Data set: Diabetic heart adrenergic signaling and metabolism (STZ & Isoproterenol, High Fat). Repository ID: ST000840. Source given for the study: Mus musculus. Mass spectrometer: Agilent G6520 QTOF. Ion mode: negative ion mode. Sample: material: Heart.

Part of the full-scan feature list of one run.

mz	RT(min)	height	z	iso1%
563.123	2.36	1.5e3	-	-
633.285	2.36	1.4e3	-	-
647.284	2.36	1.4e3	-	-
667.295	2.36	1.3e3	-	-
705.316	2.36	1.3e3	-	-
779.354	2.36	1.3e3	-	-
537.232	2.36	1.3e3	-	-
357.133	2.36	1.3e3	-	-
603.270	2.36	1.2e3	-	-
695.315	2.36	1.2e3	-	-
683.305	2.36	1.2e3	-	-
839.384	2.36	1.2e3	-	-
765.350	2.36	1.2e3	-	-
653.295	2.36	1.1e3	-	-
595.279	2.36	1.1e3	-	-
468.269	2.36	1.1e3	-	-
689.325	2.36	1.1e3	-	-
631.285	2.36	1.1e3	-	-
629.297	2.36	1.0e3	-	-
749.353	2.36	9.4e2	-	-
452.277	2.36	9.4e2	-	-
669.307	2.36	9.0e2	-	-
481.209	2.36	7.3e2	-	-
809.375	2.36	7.3e2	-	-
280.988	2.36	7.1e2	-	-
729.337	2.36	6.9e2	-	-
693.317	2.37	1.5e3	-	-
713.190	2.37	1.1e3	-	-
260.919	2.37	6.8e2	-	-
153.869	2.39	9.0e2	-	-
407.269	2.39	8.7e2	-	-
349.082	2.41	7.5e2	-	-
305.084	2.42	1.5e3	-	-
727.992	2.42	1.1e3	-	-
132.869	2.42	8.6e2	-	-
965.992	2.42	7.6e2	-	-
316.881	2.47	7.3e2	-	-
581.960	2.47	7.2e2	-	-
199.805	2.52	1.0e3	-	-
230.985	2.52	7.2e2	-	-
380.979	2.54	8.4e2	-	-
233.041	2.56	7.2e2	-	-
325.184	2.56	7.0e2	-	-
280.983	2.59	8.1e2	-	-
465.133	2.61	1.5e3	-	-
444.136	2.61	9.1e2	-	-
158.057	2.64	1.5e3	-	-
261.058	2.64	1.0e3	-	-
210.933	2.64	8.7e2	-	-
275.108	2.66	7.6e2	-	-
176.899	2.67	1.3e3	-	-
256.091	2.67	1.1e3	-	-
160.843	2.67	9.2e2	-	-
430.976	2.67	8.2e2	-	-
280.987	2.71	9.7e2	-	-
330.977	2.74	8.2e2	-	-
287.058	2.77	1.2e3	-	-
162.840	2.77	1.0e3	-	-
1010.004	2.79	7.2e2	-	-
174.059	2.79	7.0e2	-	-
284.269	2.81	7.3e2	-	-
198.955	2.82	9.9e2	-	-
159.845	2.84	1.3e3	-	-
176.896	2.84	1.1e3	-	-
272.884	2.84	1.1e3	-	-
336.900	2.84	9.7e2	-	-
259.923	2.84	8.2e2	-	-
444.132	2.86	1.2e3	-	-
161.843	2.86	1.2e3	-	-
176.983	2.86	7.8e2	-	-
274.053	2.89	8.6e2	-	-
312.910	2.91	1.2e3	-	-
369.243	2.91	8.3e2	-	-
327.036	2.91	8.2e2	-	-
280.986	2.91	6.9e2	-	-
330.920	2.92	1.1e3	-	-
316.881	2.92	7.2e2	-	-
195.906	2.94	1.2e3	-	-
430.981	2.94	6.9e2	-	-
248.976	2.99	1.3e3	-	-
193.056	3.00	9.5e2	-	-
196.905	3.00	9.1e2	-	-
233.043	3.02	1.1e3	-	-
479.185	3.04	1.3e3	1	25
636.213	3.04	1.0e3	-	-
380.976	3.05	1.1e3	-	-
519.112	3.07	8.5e2	-	-
122.968	3.07	6.8e2	-	-
464.273	3.09	9.6e2	-	-
174.956	3.09	7.0e2	-	-
473.279	3.12	1.1e3	-	-
335.226	3.14	1.0e3	-	-
286.913	3.15	1.0e3	-	-
329.095	3.15	7.0e2	-	-
261.060	3.17	7.7e2	-	-
439.273	3.19	1.4e3	1	28
411.242	3.19	1.4e3	-	-
469.282	3.19	1.1e3	-	-
330.977	3.19	9.0e2	-	-
397.229	3.20	1.5e3	-	-
233.044	3.20	1.1e3	-	-
455.270	3.20	9.0e2	1	32
483.303	3.20	8.7e2	-	-
176.982	3.20	7.5e2	-	-
171.139	3.20	6.9e2	-	-
233.001	3.22	1.5e3	-	-
272.884	3.27	1.1e3	-	-
111.001	3.27	1.1e3	-	-
248.046	3.27	8.5e2	-	-
239.067	3.30	7.3e2	-	-
314.047	3.34	9.5e2	-	-
345.095	3.34	8.3e2	-	-
280.988	3.35	7.5e2	-	-
450.289	3.37	1.1e3	-	-
174.061	3.39	9.3e2	-	-
327.031	3.42	1.1e3	-	-
212.084	3.42	7.9e2	-	-
173.958	3.45	7.8e2	-	-
176.986	3.49	7.7e2	-	-
199.806	3.49	7.7e2	-	-
345.092	3.52	8.7e2	-	-
274.055	3.54	1.0e3	-	-
261.055	3.55	8.0e2	-	-
234.999	3.55	6.8e2	-	-
275.168	3.57	1.3e3	-	-
263.006	3.57	9.2e2	-	-
198.954	3.57	8.3e2	-	-
180.990	3.60	7.4e2	-	-
120.039	3.64	1.2e3	-	-
291.100	3.64	6.8e2	-	-
230.987	3.64	6.8e2	-	-
198.957	3.65	9.0e2	-	-
176.895	3.65	8.9e2	-	-
314.909	3.65	7.8e2	-	-
196.906	3.65	7.4e2	-	-
312.911	3.68	1.2e3	-	-
122.969	3.68	1.0e3	-	-
991.952	3.77	1.0e3	-	-
227.202	3.77	7.8e2	-	-
444.137	3.78	1.2e3	-	-
176.897	3.78	1.1e3	-	-
245.183	3.78	8.9e2	-	-
392.025	3.78	6.8e2	-	-
113.025	3.78	6.8e2	-	-
193.056	3.80	1.1e3	-	-
314.047	3.82	1.4e3	-	-
272.105	3.82	8.6e2	-	-
623.220	3.82	7.1e2	-	-
315.043	3.83	7.7e2	-	-
349.021	3.85	9.5e2	-	-
326.033	3.85	6.8e2	-	-
131.034	3.88	7.4e2	-	-
284.268	3.88	6.9e2	-	-
198.954	3.92	9.1e2	-	-
174.956	3.92	7.4e2	-	-
171.138	3.93	7.9e2	-	-
233.003	3.95	1.5e3	-	-
149.046	3.95	7.5e2	-	-
275.107	3.97	1.3e3	-	-
345.092	3.97	1.1e3	-	-
430.141	3.98	1.2e3	-	-
390.022	3.98	8.9e2	-	-
191.057	3.98	7.4e2	-	-
984.993	4.02	1.1e3	-	-
327.029	4.03	7.9e2	-	-
176.983	4.05	7.9e2	-	-
426.133	4.07	8.7e2	-	-
711.941	4.07	8.5e2	-	-
245.183	4.07	8.3e2	-	-
193.054	4.08	1.0e3	-	-
329.288	4.08	1.0e3	-	-
349.022	4.08	9.2e2	-	-
392.021	4.08	8.7e2	-	-
345.088	4.10	9.0e2	-	-
272.104	4.12	8.0e2	-	-
192.070	4.13	6.8e2	-	-
637.214	4.15	7.8e2	-	-
293.179	4.18	8.2e2	-	-
407.159	4.18	7.7e2	-	-
316.884	4.18	6.9e2	-	-
1010.007	4.20	7.4e2	-	-
134.972	4.20	6.8e2	-	-
291.101	4.23	7.3e2	-	-
174.957	4.27	7.4e2	-	-
966.001	4.28	1.1e3	-	-
212.082	4.28	7.6e2	-	-
275.108	4.31	1.4e3	-	-
259.924	4.31	7.1e2	-	-
138.020	4.33	8.8e2	-	-
196.907	4.33	6.9e2	-	-
138.022	4.35	7.8e2	-	-
407.155	4.35	7.3e2	-	-
199.804	4.35	7.0e2	-	-
248.044	4.38	1.2e3	-	-
351.229	4.40	7.2e2	-	-
242.219	4.40	6.8e2	-	-
637.207	4.43	9.3e2	-	-
280.986	4.43	8.6e2	-	-
330.921	4.45	1.1e3	-	-
329.094	4.45	7.1e2	-	-
291.097	4.46	7.1e2	-	-
193.058	4.48	1.3e3	-	-
315.255	4.48	1.1e3	-	-
198.955	4.48	1.0e3	-	-
336.900	4.50	7.9e2	-	-
173.959	4.50	7.6e2	-	-
465.133	4.51	1.3e3	-	-
327.030	4.51	9.7e2	-	-
171.140	4.51	8.7e2	-	-
380.975	4.55	7.3e2	-	-
345.090	4.56	1.2e3	-	-
193.060	4.56	1.0e3	-	-
367.245	4.58	1.4e3	-	-
171.137	4.60	9.1e2	-	-
286.103	4.61	7.1e2	-	-
329.286	4.63	6.9e2	-	-
177.043	4.65	1.3e3	-	-
294.138	4.65	8.7e2	-	-
288.911	4.65	7.8e2	-	-
195.907	4.66	1.4e3	-	-
407.155	4.66	7.3e2	-	-
269.218	4.68	1.4e3	-	-
153.024	4.70	1.1e3	-	-
422.229	4.70	8.5e2	-	-
213.186	4.71	1.3e3	-	-
389.310	4.73	1.3e3	-	-
162.840	4.73	8.7e2	-	-
291.100	4.73	7.1e2	-	-
312.910	4.75	1.3e3	-	-
336.898	4.75	1.1e3	-	-
257.924	4.75	9.5e2	-	-
120.035	4.75	7.9e2	-	-
316.882	4.75	7.0e2	-	-
272.885	4.76	1.4e3	-	-
637.218	4.78	9.0e2	-	-
299.258	4.78	8.9e2	-	-
265.148	4.78	8.7e2	-	-
180.991	4.81	7.6e2	-	-
938.004	4.81	7.4e2	-	-
174.955	4.81	7.3e2	-	-
257.928	4.83	1.1e3	-	-
157.124	4.83	9.1e2	-	-
938.987	4.83	7.2e2	-	-
196.907	4.86	1.0e3	-	-
233.927	4.86	8.2e2	-	-
600.236	4.86	7.3e2	-	-
177.043	4.88	1.5e3	-	-
192.071	4.88	7.6e2	-	-
430.982	4.88	7.0e2	-	-
202.055	4.90	8.4e2	-	-
259.922	4.90	7.1e2	-	-
275.105	4.91	1.1e3	-	-
199.806	4.91	9.4e2	-	-
290.062	4.93	8.1e2	-	-
161.844	4.94	1.0e3	-	-
325.185	4.94	6.9e2	-	-
135.033	4.94	6.9e2	-	-
233.044	4.96	1.3e3	-	-
120.036	4.96	7.2e2	-	-
345.094	4.98	1.2e3	-	-
248.045	4.98	7.0e2	-	-
938.997	4.98	6.9e2	-	-
275.111	4.99	1.1e3	-	-
327.036	4.99	9.1e2	-	-
519.113	5.01	8.4e2	-	-
288.908	5.01	7.9e2	-	-
807.991	5.03	1.5e3	-	-
198.954	5.03	8.8e2	-	-
966.000	5.06	1.0e3	-	-
332.271	5.08	1.0e3	-	-
210.932	5.11	1.3e3	-	-
261.058	5.11	1.0e3	-	-
185.155	5.11	9.6e2	-	-
171.138	5.11	7.9e2	-	-
466.137	5.11	7.4e2	-	-
241.217	5.11	7.4e2	-	-
311.296	5.13	1.5e3	-	-
197.810	5.13	1.2e3	-	-
261.059	5.13	7.8e2	-	-
367.244	5.14	1.5e3	-	-
293.178	5.14	1.2e3	-	-
329.289	5.14	1.1e3	-	-
235.000	5.14	7.4e2	-	-
233.925	5.16	8.7e2	-	-
265.028	5.19	6.9e2	-	-
195.813	5.23	1.3e3	-	-
275.107	5.28	1.4e3	-	-
136.935	5.29	1.5e3	-	-
330.924	5.29	1.2e3	-	-
263.011	5.29	1.0e3	-	-
984.994	5.29	7.7e2	-	-
274.053	5.34	1.4e3	-	-
198.955	5.36	1.2e3	-	-
199.806	5.36	7.7e2	-	-
327.029	5.39	9.5e2	-	-
422.230	5.39	8.6e2	-	-
272.104	5.44	6.9e2	-	-
263.007	5.46	8.2e2	-	-
261.060	5.48	8.7e2	-	-
245.045	5.51	1.2e3	-	-
345.089	5.51	1.1e3	-	-
196.908	5.51	7.9e2	-	-
329.095	5.51	7.7e2	-	-
176.984	5.53	9.0e2	-	-
233.004	5.54	1.5e3	-	-
176.898	5.54	1.3e3	-	-
177.043	5.54	1.2e3	-	-
288.912	5.56	8.2e2	-	-
445.221	5.56	7.2e2	-	-
265.032	5.56	6.9e2	-	-
807.997	5.58	1.0e3	-	-
209.071	5.58	8.8e2	-	-
174.060	5.61	9.1e2	-	-
259.922	5.61	8.4e2	-	-
938.993	5.61	8.3e2	-	-
199.006	5.62	6.8e2	-	-
234.924	5.67	7.7e2	-	-
290.066	5.67	7.4e2	-	-
288.911	5.69	7.1e2	-	-
330.975	5.69	7.0e2	-	-
315.254	5.71	1.3e3	-	-
465.137	5.74	1.2e3	-	-
330.921	5.74	1.1e3	-	-
261.055	5.76	8.2e2	-	-
233.046	5.77	1.2e3	-	-
991.953	5.77	1.0e3	-	-
637.210	5.81	1.1e3	-	-
289.121	5.81	7.4e2	-	-
316.883	5.81	7.0e2	-	-
519.112	5.82	8.8e2	1	39
263.006	5.84	7.4e2	-	-
265.028	5.86	6.8e2	-	-
407.157	5.87	8.8e2	-	-
444.136	5.89	9.0e2	-	-
195.907	5.91	1.3e3	-	-
160.844	5.91	8.0e2	-	-
289.125	5.92	9.1e2	-	-
257.925	5.96	1.0e3	-	-
345.094	6.02	9.4e2	-	-
233.043	6.06	1.2e3	-	-
336.899	6.06	7.5e2	-	-
120.038	6.07	8.7e2	-	-
221.081	6.09	1.2e3	-	-
196.905	6.11	1.1e3	-	-
263.006	6.11	7.7e2	-	-
465.138	6.12	1.3e3	-	-
327.029	6.12	8.4e2	-	-
192.072	6.12	7.9e2	-	-
159.846	6.14	1.3e3	-	-
210.931	6.14	1.1e3	-	-
638.215	6.16	6.8e2	-	-
202.055	6.17	9.5e2	-	-
171.139	6.17	7.5e2	-	-
257.928	6.19	8.5e2	-	-
637.213	6.22	1.1e3	-	-
209.068	6.25	9.3e2	-	-
233.924	6.25	7.2e2	-	-
261.058	6.27	7.6e2	-	-
290.063	6.27	7.0e2	-	-
422.229	6.29	8.1e2	-	-
938.005	6.30	8.3e2	-	-
174.957	6.34	7.7e2	-	-
288.909	6.35	8.4e2	-	-
209.073	6.35	7.6e2	-	-
336.900	6.37	8.4e2	-	-
265.148	6.37	8.3e2	-	-
636.214	6.39	1.2e3	-	-
345.093	6.44	1.1e3	-	-
389.310	6.45	1.2e3	-	-
327.031	6.45	1.1e3	-	-
465.139	6.49	1.2e3	-	-
256.238	6.49	7.8e2	-	-
209.068	6.50	1.2e3	-	-
176.897	6.52	1.3e3	-	-
827.984	6.54	1.5e3	-	-
329.292	6.54	8.0e2	-	-
210.933	6.55	1.4e3	-	-
469.364	6.55	1.0e3	1	43
198.956	6.55	8.8e2	-	-
345.088	6.57	1.1e3	-	-
312.911	6.57	8.2e2	-	-
265.148	6.57	8.0e2	-	-
311.005	6.59	7.0e2	-	-
444.136	6.60	9.4e2	-	-
233.045	6.62	1.5e3	-	-
157.123	6.62	9.8e2	-	-
332.273	6.62	8.9e2	-	-
212.083	6.65	6.8e2	-	-
312.910	6.67	1.0e3	-	-
286.102	6.69	7.0e2	-	-
209.070	6.74	8.1e2	-	-
329.096	6.74	7.7e2	-	-
310.995	6.74	6.8e2	-	-
369.241	6.75	7.6e2	-	-
327.035	6.77	1.2e3	-	-
257.925	6.77	9.7e2	-	-
407.157	6.77	7.9e2	-	-
259.921	6.79	7.5e2	-	-
272.104	6.79	7.5e2	-	-
636.212	6.80	1.1e3	-	-
